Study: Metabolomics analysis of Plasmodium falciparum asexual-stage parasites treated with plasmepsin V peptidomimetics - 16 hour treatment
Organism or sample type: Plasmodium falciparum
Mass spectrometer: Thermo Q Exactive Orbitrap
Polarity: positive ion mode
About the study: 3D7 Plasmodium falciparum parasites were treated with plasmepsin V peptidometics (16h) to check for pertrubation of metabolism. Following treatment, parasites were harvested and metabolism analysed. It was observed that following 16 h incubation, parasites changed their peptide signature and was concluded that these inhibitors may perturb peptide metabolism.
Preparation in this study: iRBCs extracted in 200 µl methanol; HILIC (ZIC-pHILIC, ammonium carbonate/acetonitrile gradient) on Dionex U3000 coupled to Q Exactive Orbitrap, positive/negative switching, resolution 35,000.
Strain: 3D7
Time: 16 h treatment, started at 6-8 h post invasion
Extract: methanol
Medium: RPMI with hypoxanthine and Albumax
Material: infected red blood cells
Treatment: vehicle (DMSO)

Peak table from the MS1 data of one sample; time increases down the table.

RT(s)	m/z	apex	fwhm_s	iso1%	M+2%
217	919.483	9.3e4	8	-	-
217	725.510	8.2e4	5	-	-
217	383.217	8.1e4	33	-	-
217	95.391	7.3e4	9	-	-
217	574.484	6.5e4	7	-	-
217	817.572	6.4e4	7	-	-
217	1056.816	6.3e4	6	-	-
217	1035.752	3.7e4	7	-	-
218	92.725	2.9e5	12	-	-
218	808.508	2.6e5	18	56	-
218	603.532	2.2e5	11	-	-
218	1004.785	1.8e5	10	61	-
218	605.548	1.7e5	14	-	-
218	92.836	1.4e5	11	-	-
218	830.491	1.3e5	10	-	-
218	723.490	1.2e5	9	-	-
218	93.173	1.2e5	11	-	-
218	624.501	1.1e5	8	-	-
218	902.572	9.9e4	11	-	-
218	456.352	7.5e4	4	-	-
219	854.488	2.5e5	10	52	-
219	92.949	2.4e5	11	-	-
219	369.351	2.3e5	7	-	-
219	806.492	1.8e5	15	-	-
219	880.587	1.6e5	10	-	-
219	907.524	1.5e5	10	-	-
219	931.525	1.5e5	9	-	-
219	986.467	1.5e5	12	77	-
219	90.279	1.5e5	16	-	-
219	575.502	1.3e5	10	32	-
219	214.091	1.3e5	15	-	-
219	93.061	1.2e5	11	-	-
219	848.539	1.0e5	7	-	-
219	745.476	9.9e4	6	-	-
219	93.397	8.4e4	6	-	-
219	92.722	6.7e4	12	-	-
219	666.505	6.4e4	5	-	-
219	822.562	4.5e4	6	-	-
219	93.284	4.4e4	10	-	-
219	203.134	4.2e4	8	-	-
